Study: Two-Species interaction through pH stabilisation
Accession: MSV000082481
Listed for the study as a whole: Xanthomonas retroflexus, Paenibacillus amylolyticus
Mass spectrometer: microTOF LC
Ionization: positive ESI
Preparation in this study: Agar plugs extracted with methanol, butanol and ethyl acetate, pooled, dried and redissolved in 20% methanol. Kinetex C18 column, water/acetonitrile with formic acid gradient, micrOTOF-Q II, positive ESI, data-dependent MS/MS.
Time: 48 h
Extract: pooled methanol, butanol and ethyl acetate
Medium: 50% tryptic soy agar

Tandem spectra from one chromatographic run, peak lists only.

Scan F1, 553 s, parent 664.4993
123.1160 (6), 237.2279 (5), 254.2487 (5), 268.2653 (20), 299.2595 (11), 521.4544 (77), 522.4582 (37), 523.4709 (100), 524.4755 (38), 525.4775 (6)

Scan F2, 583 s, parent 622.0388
331.9562 (21), 393.9708 (29), 413.9776 (16), 415.9733 (18), 455.9848 (20), 475.9910 (22), 477.9880 (26), 481.4240 (23), 540.0053 (100), 558.0131 (25)

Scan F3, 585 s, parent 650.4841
109.1011 (7), 237.2245 (7), 254.2505 (8), 285.2462 (7), 299.2576 (9), 507.4397 (65), 508.4423 (26), 509.4572 (100), 510.4588 (32), 511.4704 (7)

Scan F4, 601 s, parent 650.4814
95.0854 (4), 211.2080 (7), 254.2504 (7), 268.2675 (6), 285.2432 (5), 299.2579 (8), 507.4393 (61), 508.4418 (24), 509.4544 (100), 510.4559 (33)

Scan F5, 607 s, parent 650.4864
211.2092 (4), 254.2531 (7), 268.2680 (7), 285.2463 (5), 299.2588 (8), 507.4424 (53), 508.4455 (17), 509.4575 (100), 510.4619 (29), 511.4593 (6)

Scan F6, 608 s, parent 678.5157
237.2227 (12), 268.2643 (15), 299.2589 (11), 341.2714 (7), 534.4537 (12), 535.4706 (92), 536.4766 (35), 537.4858 (100), 538.4860 (36), 539.4904 (8)

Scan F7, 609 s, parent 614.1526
223.0658 (38), 225.0457 (35), 267.0028 (17), 285.0096 (60), 287.0085 (18), 299.0604 (31), 355.0685 (100), 356.0717 (36), 357.0703 (22), 359.0297 (17)

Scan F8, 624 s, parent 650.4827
211.2062 (6), 254.2516 (6), 268.2648 (8), 285.2461 (6), 299.2603 (8), 507.4397 (23), 508.4440 (9), 509.4555 (100), 510.4565 (35), 511.4574 (7)

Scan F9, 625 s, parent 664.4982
123.1181 (4), 137.1308 (5), 225.2232 (4), 268.2648 (13), 299.2582 (13), 521.4550 (30), 522.4620 (11), 523.4721 (100), 524.4759 (39), 525.4769 (7)

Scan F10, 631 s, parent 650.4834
211.2047 (4), 254.2509 (5), 268.2648 (8), 285.2453 (7), 299.2584 (5), 507.4404 (15), 508.4423 (7), 509.4564 (100), 510.4590 (31), 511.4660 (6)

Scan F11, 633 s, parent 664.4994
95.0828 (5), 109.1014 (5), 225.2254 (5), 268.2657 (18), 299.2581 (13), 521.4576 (34), 522.4608 (14), 523.4715 (100), 524.4760 (41), 525.4744 (8)

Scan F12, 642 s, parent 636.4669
109.1016 (3), 123.1174 (3), 240.2354 (3), 268.2637 (10), 271.2260 (5), 299.2568 (4), 495.4416 (100), 496.4410 (30), 497.4467 (6)

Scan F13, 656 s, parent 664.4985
95.0856 (6), 109.1021 (6), 123.1165 (7), 268.2675 (17), 297.2474 (6), 299.2591 (18), 521.4568 (88), 522.4594 (35), 523.4720 (100), 524.4741 (48)

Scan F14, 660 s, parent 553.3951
550.6247 (4), 551.3747 (10), 553.3890 (100)

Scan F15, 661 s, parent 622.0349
393.9728 (7), 415.9685 (4), 455.9915 (4), 475.9899 (4), 477.9913 (7), 540.0045 (22), 558.0197 (7), 619.1189 (6), 620.1152 (5), 622.0324 (100)

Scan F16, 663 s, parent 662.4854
109.1018 (7), 223.2054 (9), 225.2256 (7), 268.2665 (14), 297.2395 (7), 299.2591 (12), 521.4573 (97), 522.4606 (44), 523.4718 (100), 524.4771 (24)

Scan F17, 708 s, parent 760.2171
223.0641 (41), 225.0427 (28), 281.0523 (42), 285.0109 (25), 299.0615 (59), 300.0626 (20), 355.0690 (100), 356.0696 (35), 357.0671 (18), 359.0266 (39)

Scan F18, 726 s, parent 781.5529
257.0808 (7), 272.1058 (7), 383.1884 (10), 409.2015 (100), 410.2021 (24), 451.2491 (7), 477.2634 (17), 491.2775 (11), 763.5299 (17), 764.5320 (10)

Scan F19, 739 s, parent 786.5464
123.0929 (11), 124.0892 (100), 125.0878 (11), 439.2042 (11), 495.2672 (31), 496.2714 (11), 551.3274 (34), 552.3332 (12), 607.3933 (28), 608.3983 (12)

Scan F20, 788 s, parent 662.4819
123.1178 (5), 151.1482 (4), 223.2077 (9), 268.2652 (13), 297.2475 (5), 299.2593 (15), 521.4578 (100), 522.4589 (40), 523.4722 (69), 524.4766 (22)
